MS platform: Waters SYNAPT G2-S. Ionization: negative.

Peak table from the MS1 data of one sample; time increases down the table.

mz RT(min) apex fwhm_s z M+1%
377.182 5.91 2.6e3 10 1 24
993.446 5.91 1.9e3 6 - -
598.355 5.91 1.8e3 7 - -
525.268 5.91 1.7e3 5 - -
556.306 5.91 1.6e3 11 - -
281.114 5.91 1.3e3 5 - -
502.285 5.91 1.3e3 7 - -
768.319 5.91 1.2e3 11 - -
709.394 5.91 1.1e3 6 - -
485.228 5.91 1.1e3 5 - -
518.262 5.91 1.1e3 19 - -
678.380 5.91 9.8e2 10 - -
678.342 5.91 9.5e2 10 - -
449.204 5.91 9.0e2 6 - -
385.186 5.92 5.4e3 5 1 22
741.414 5.92 4.2e3 8 1 46
443.250 5.92 3.3e3 13 - -
379.211 5.92 3.0e3 3 - -
485.309 5.92 2.7e3 8 1 30
904.435 5.92 2.6e3 8 1 65
949.459 5.92 2.6e3 6 1 47
680.321 5.92 2.0e3 7 1 43
539.179 5.92 1.8e3 4 - -
472.276 5.92 1.7e3 10 - -
465.232 5.92 1.7e3 13 - -
350.172 5.92 1.7e3 6 - -
763.393 5.92 1.6e3 8 - -
477.175 5.92 1.5e3 7 - -
600.333 5.92 1.5e3 17 - -
495.243 5.92 1.4e3 7 - -
803.317 5.92 1.1e3 4 - -
453.174 5.92 1.1e3 6 - -
624.335 5.92 9.8e2 5 - -
812.414 5.92 9.1e2 10 - -
275.104 5.94 3.7e3 5 - -
537.212 5.94 3.4e3 8 1 50
714.403 5.94 2.6e3 4 1 41
781.335 5.94 2.5e3 4 1 53
737.345 5.94 1.9e3 8 - -
642.351 5.94 1.5e3 6 - -
739.397 5.94 1.5e3 6 1 51
695.407 5.94 1.4e3 5 - -
681.391 5.94 1.3e3 8 - -
478.231 5.94 1.1e3 11 - -
674.335 5.94 8.8e2 10 - -
645.313 5.94 8.7e2 17 - -
598.265 5.96 3.8e3 10 - -
474.238 5.96 2.5e3 5 - -
555.313 5.96 1.3e3 37 - -
756.460 5.96 1.3e3 5 - -
656.359 5.96 1.1e3 12 - -
477.232 5.96 9.1e2 15 - -
455.189 5.98 5.5e3 5 1 23
470.261 5.98 5.1e3 6 1 23
447.092 5.98 5.0e3 4 - -
497.272 5.98 4.6e3 7 1 32
367.012 5.98 4.4e3 8 - -
361.222 5.98 3.3e3 8 1 20
820.381 5.98 3.2e3 6 1 39
668.317 5.98 3.2e3 7 1 34
821.368 5.98 3.2e3 4 - -
469.074 5.98 3.0e3 4 - -
597.324 5.98 3.0e3 7 - -
627.345 5.98 2.6e3 7 - -
556.298 5.98 2.2e3 6 - -
628.333 5.98 2.0e3 12 - -
405.212 5.98 1.9e3 6 - -
429.234 5.98 1.8e3 22 - -
590.286 5.98 1.8e3 8 - -
803.376 5.98 1.5e3 6 - -
163.034 5.98 1.4e3 7 - -
616.330 5.98 1.3e3 15 - -
721.292 5.98 1.3e3 5 - -
451.216 5.98 1.3e3 14 - -
848.405 5.98 1.3e3 9 - -
700.362 5.98 1.2e3 33 - -
591.279 5.98 1.0e3 32 - -
702.360 5.98 8.5e2 8 - -
826.427 5.99 2.7e3 5 - -
718.353 5.99 1.8e3 10 - -
529.246 5.99 1.7e3 8 - -
705.349 5.99 1.4e3 5 - -
628.401 5.99 1.2e3 10 - -
615.296 5.99 1.1e3 6 - -
373.000 5.99 1.0e3 7 - -
383.205 5.99 9.8e2 33 - -
621.287 5.99 9.8e2 28 - -
625.331 5.99 9.8e2 10 - -
520.240 5.99 9.7e2 13 - -
750.329 6.01 6.8e3 4 1 46
612.371 6.01 3.6e3 4 1 28
455.250 6.01 2.8e3 5 - -
526.276 6.01 2.3e3 10 - -
568.309 6.01 2.2e3 9 - -
415.255 6.01 1.8e3 7 - -
557.329 6.01 1.6e3 8 1 28
772.310 6.01 1.5e3 3 - -
334.176 6.01 1.1e3 9 - -
578.279 6.01 9.1e2 16 - -
697.386 6.03 6.5e3 6 1 38
381.191 6.03 3.0e3 7 - -
582.271 6.03 2.8e3 5 - -
421.208 6.03 2.4e3 7 1 24
413.239 6.03 2.1e3 20 - -
776.387 6.03 1.8e3 9 1 75
475.222 6.03 1.7e3 4 - -
712.329 6.03 1.7e3 8 1 53
502.232 6.03 1.6e3 8 - -
424.154 6.03 1.5e3 4 - -
1053.552 6.03 1.5e3 5 - -
639.342 6.03 1.5e3 6 - -
415.159 6.03 1.2e3 5 - -
642.345 6.03 1.2e3 23 - -
633.292 6.03 1.1e3 9 - -
522.253 6.03 1.1e3 13 - -
846.402 6.03 1.0e3 27 - -
545.273 6.03 9.8e2 10 - -
727.328 6.03 9.5e2 7 - -
209.095 6.03 9.4e2 13 - -
374.172 6.03 9.0e2 11 - -
570.327 6.04 3.0e3 6 - -
397.245 6.04 1.8e3 9 - -
742.337 6.04 1.7e3 5 - -
456.282 6.04 1.4e3 25 - -
740.465 6.04 1.1e3 7 - -
867.491 6.04 1.1e3 5 - -
584.376 6.04 9.9e2 8 - -
575.289 6.04 9.0e2 9 - -
463.219 6.04 8.5e2 13 - -
696.355 6.07 7.5e3 6 1 48
527.318 6.07 5.9e3 6 1 32
569.328 6.07 4.9e3 6 - -
718.336 6.07 1.8e3 7 1 63
742.408 6.07 1.5e3 7 - -
839.497 6.07 1.5e3 6 - -
546.274 6.07 1.3e3 20 - -
579.275 6.07 1.2e3 9 - -
623.339 6.07 1.2e3 10 - -
679.330 6.07 1.1e3 23 - -
664.332 6.07 1.1e3 21 - -
437.250 6.07 1.0e3 6 - -
657.351 6.07 9.8e2 14 - -
659.344 6.07 8.5e2 10 - -
257.082 6.09 7.5e3 7 1 23
833.412 6.09 5.8e3 6 1 59
272.054 6.09 5.8e3 7 - -
906.465 6.09 5.3e3 3 - -
439.100 6.09 5.0e3 8 1 26
343.025 6.09 4.2e3 8 - -
557.292 6.09 2.8e3 7 1 48
838.387 6.09 2.4e3 5 - -
359.020 6.09 2.3e3 11 - -
797.348 6.09 2.0e3 6 1 68
241.087 6.09 1.6e3 8 - -
771.382 6.09 1.4e3 7 - -
548.098 6.09 1.2e3 5 - -
144.046 6.09 1.1e3 9 - -
485.105 6.09 1.1e3 8 - -
529.335 6.09 1.0e3 8 - -
135.046 6.09 1.0e3 8 - -
539.318 6.09 9.9e2 10 - -
389.030 6.09 9.7e2 10 - -
592.296 6.09 8.5e2 7 - -
277.156 6.09 8.5e2 9 - -
723.329 6.11 4.9e3 6 1 45
557.338 6.11 3.8e3 8 1 31
628.366 6.11 2.7e3 8 - -
431.121 6.11 2.7e3 5 - -
502.286 6.11 2.4e3 5 1 38
486.256 6.11 2.3e3 5 - -
698.317 6.11 1.8e3 7 - -
771.389 6.11 1.5e3 12 - -
692.314 6.11 1.2e3 15 1 62
704.407 6.11 1.2e3 6 - -
516.246 6.11 8.5e2 11 - -
269.045 6.12 7.1e3 8 1 19
727.372 6.12 4.8e3 6 1 60
397.095 6.12 4.4e3 4 - -
542.317 6.12 4.0e3 7 - -
840.491 6.12 2.9e3 5 1 45
730.352 6.12 2.5e3 4 1 44
900.438 6.12 2.2e3 6 1 53
744.322 6.12 2.2e3 6 1 51
664.375 6.12 2.1e3 4 1 45
852.452 6.12 2.0e3 3 - -
670.375 6.12 1.7e3 5 - -
666.308 6.12 1.7e3 5 - -
579.318 6.12 1.6e3 6 - -
399.201 6.12 1.4e3 11 - -
746.342 6.12 1.2e3 8 - -
827.447 6.12 1.0e3 6 - -
609.285 6.12 1.0e3 5 - -
513.340 6.12 1.0e3 18 - -
370.983 6.12 9.1e2 5 - -
531.260 6.14 6.4e3 4 - -
630.309 6.14 4.5e3 5 1 43
423.074 6.14 4.3e3 5 1 17
543.314 6.14 3.4e3 7 - -
442.265 6.14 3.1e3 8 1 37
328.224 6.14 2.4e3 9 - -
383.229 6.14 2.1e3 17 - -
579.325 6.14 1.7e3 6 - -
528.301 6.14 1.2e3 15 - -
583.350 6.14 1.2e3 11 - -
615.332 6.14 1.2e3 16 - -
799.392 6.14 1.2e3 4 - -
447.128 6.14 1.1e3 15 - -
364.996 6.14 9.4e2 15 - -
684.362 6.14 9.1e2 11 - -
454.302 6.14 9.1e2 4 - -
367.048 6.16 5.1e3 10 1 17
613.329 6.16 3.7e3 5 - -
587.339 6.16 3.5e3 6 - -
715.397 6.16 2.3e3 7 1 39
543.276 6.16 1.6e3 9 - -
525.303 6.16 1.6e3 8 - -
769.405 6.16 1.5e3 9 1 61
567.386 6.16 1.2e3 7 - -
640.364 6.16 1.2e3 6 - -
741.378 6.16 1.2e3 9 - -
713.382 6.16 1.1e3 6 - -
628.309 6.16 1.1e3 6 - -
777.377 6.16 1.0e3 10 - -
607.308 6.16 8.7e2 11 - -
444.245 6.18 5.9e3 5 1 21
597.323 6.18 3.2e3 5 - -
674.319 6.18 2.7e3 8 1 34
371.266 6.18 1.8e3 8 - -
843.454 6.18 1.3e3 5 - -
627.345 6.18 1.2e3 5 - -
462.234 6.18 1.2e3 11 - -
737.381 6.18 8.9e2 7 - -
577.303 6.19 3.8e3 7 - -
484.276 6.19 3.3e3 15 - -
367.212 6.19 2.9e3 4 - -
856.448 6.19 2.7e3 5 1 62
891.434 6.19 2.3e3 4 - -
896.407 6.19 1.7e3 5 1 52
552.263 6.19 1.7e3 8 - -
344.218 6.19 1.6e3 5 - -
472.276 6.19 1.5e3 25 - -
643.301 6.19 1.5e3 4 - -
501.252 6.19 1.4e3 4 - -
626.351 6.19 1.2e3 11 - -
559.309 6.19 1.1e3 37 - -
548.269 6.19 9.9e2 13 - -
429.270 6.19 9.8e2 6 - -
647.308 6.19 9.8e2 14 - -
586.325 6.19 9.8e2 21 - -
772.406 6.19 8.7e2 6 - -
447.224 6.19 8.7e2 9 - -
611.296 6.19 8.5e2 11 - -
947.455 6.21 7.0e3 6 1 56
776.366 6.21 2.5e3 9 1 79
513.304 6.21 2.2e3 11 - -
363.180 6.21 2.0e3 8 - -
575.284 6.21 1.9e3 17 1 44
760.368 6.21 1.7e3 7 - -
808.370 6.21 1.6e3 9 - -
417.217 6.21 1.6e3 7 - -
904.441 6.21 1.6e3 6 - -
868.523 6.21 1.6e3 5 - -
698.382 6.21 1.4e3 5 - -
601.354 6.21 1.4e3 8 - -
583.307 6.21 1.4e3 7 - -
717.359 6.21 1.3e3 6 - -
254.139 6.21 1.2e3 5 - -
701.346 6.21 1.1e3 10 1 64
889.479 6.21 9.1e2 10 - -
670.339 6.21 8.6e2 11 - -
585.278 6.21 8.6e2 7 - -
686.346 6.23 7.3e3 6 1 44
372.213 6.23 5.6e3 5 1 21
287.150 6.23 5.1e3 4 - -
297.134 6.23 4.8e3 5 - -
330.203 6.23 4.4e3 5 - -
393.064 6.23 4.2e3 7 - -
387.224 6.23 3.2e3 6 - -
680.397 6.23 2.2e3 4 - -
525.269 6.23 2.0e3 6 - -
251.050 6.23 1.8e3 9 - -
482.297 6.23 1.7e3 5 - -
700.328 6.23 1.6e3 5 - -
727.434 6.23 1.3e3 5 - -
364.184 6.23 1.2e3 8 - -
612.335 6.23 1.2e3 6 - -
279.126 6.23 1.2e3 10 - -
549.269 6.23 8.6e2 9 - -
1009.563 6.26 7.6e3 5 1 56
385.186 6.26 6.5e3 7 1 20
1163.575 6.26 6.4e3 5 1 59
629.325 6.26 5.4e3 5 1 44
527.282 6.26 3.7e3 6 - -
510.292 6.26 2.9e3 5 - -
703.341 6.26 2.7e3 8 - -
632.338 6.26 2.1e3 5 - -
689.318 6.26 1.8e3 9 - -
526.287 6.26 1.6e3 6 - -
653.361 6.26 1.6e3 8 - -
453.175 6.26 1.4e3 5 - -
621.327 6.26 1.4e3 12 - -
643.330 6.26 1.3e3 9 - -
559.260 6.26 1.3e3 7 - -
500.306 6.26 1.2e3 20 - -
819.395 6.26 1.2e3 8 - -
756.423 6.26 1.1e3 8 - -
616.329 6.26 1.0e3 16 - -
740.367 6.26 9.5e2 8 - -
639.344 6.27 5.8e3 8 1 41
399.261 6.27 2.9e3 9 - -
719.338 6.27 2.9e3 7 1 51
587.303 6.27 2.5e3 8 - -
541.334 6.27 1.9e3 4 - -
367.175 6.27 1.8e3 9 - -
727.402 6.27 1.6e3 10 - -
457.267 6.27 1.5e3 6 - -
690.313 6.27 1.4e3 7 - -
488.252 6.27 1.3e3 16 - -
609.286 6.27 9.5e2 5 - -
895.522 6.29 6.0e3 4 - -
714.312 6.29 4.2e3 6 1 39
571.307 6.29 3.7e3 8 1 48
739.396 6.29 3.5e3 4 1 49
585.325 6.29 2.4e3 12 - -
371.229 6.29 2.3e3 8 - -
761.382 6.29 1.4e3 9 - -
584.340 6.29 1.3e3 15 - -
470.297 6.29 1.2e3 7 - -
674.370 6.29 1.1e3 5 - -
738.365 6.29 1.1e3 6 - -
368.178 6.29 1.1e3 5 - -
354.203 6.29 1.0e3 5 - -
629.354 6.29 9.8e2 8 - -
559.306 6.29 9.0e2 7 - -
659.319 6.29 8.8e2 24 - -
668.395 6.29 8.7e2 6 - -
269.045 6.31 6.3e3 4 - -
209.079 6.31 5.1e3 5 - -
577.303 6.31 4.8e3 5 1 35
300.192 6.31 4.1e3 6 - -
866.376 6.31 3.6e3 5 - -
486.292 6.31 3.2e3 10 1 26
543.263 6.31 3.2e3 9 1 39
314.209 6.31 3.1e3 6 - -
729.375 6.31 2.8e3 7 - -
912.547 6.31 2.7e3 5 1 59
649.321 6.31 2.7e3 7 - -
385.245 6.31 2.5e3 9 - -
125.097 6.31 2.2e3 5 - -
556.298 6.31 2.1e3 6 - -
495.222 6.31 1.9e3 5 - -
468.281 6.31 1.7e3 9 - -
432.179 6.31 1.6e3 7 - -
571.344 6.31 1.3e3 14 - -
389.164 6.31 1.1e3 18 - -
568.298 6.31 8.7e2 6 - -
377.069 6.32 5.1e3 6 1 17
655.328 6.32 2.7e3 4 - -
329.102 6.32 2.6e3 5 - -
415.254 6.32 2.5e3 5 - -
277.155 6.32 2.4e3 5 - -
818.403 6.32 2.3e3 6 - -
718.340 6.32 2.3e3 3 - -
533.273 6.32 2.2e3 4 - -
414.235 6.32 2.1e3 9 - -
448.220 6.32 2.0e3 5 - -
557.328 6.32 1.9e3 10 - -
474.234 6.32 1.7e3 8 - -
612.281 6.32 1.7e3 4 - -
518.262 6.32 1.7e3 5 - -
366.101 6.32 1.4e3 4 - -
553.238 6.32 1.3e3 6 - -
498.292 6.32 1.2e3 16 - -
459.245 6.32 9.3e2 5 - -
697.387 6.34 5.9e3 4 - -
827.423 6.34 5.0e3 5 1 41
428.287 6.34 3.8e3 6 - -
357.214 6.34 3.8e3 8 1 26
733.349 6.34 3.6e3 4 - -
580.254 6.34 3.1e3 8 - -
401.239 6.34 2.7e3 4 - -
345.227 6.34 2.4e3 4 - -
658.327 6.34 2.2e3 7 - -
640.364 6.34 2.1e3 6 - -
599.340 6.34 2.1e3 7 - -
701.367 6.34 1.8e3 3 - -
353.033 6.34 1.8e3 9 - -
578.239 6.34 1.7e3 9 - -
547.278 6.34 1.5e3 5 - -
600.335 6.34 1.3e3 19 - -
827.532 6.34 1.2e3 6 - -
561.270 6.34 1.1e3 6 - -
744.366 6.34 1.1e3 6 - -
436.221 6.34 1.1e3 8 - -
539.320 6.34 1.0e3 6 - -
449.202 6.36 6.6e3 3 - -
795.434 6.36 5.6e3 3 1 34
650.257 6.36 3.7e3 4 - -
732.364 6.36 1.1e3 9 - -
560.292 6.36 1.1e3 9 - -
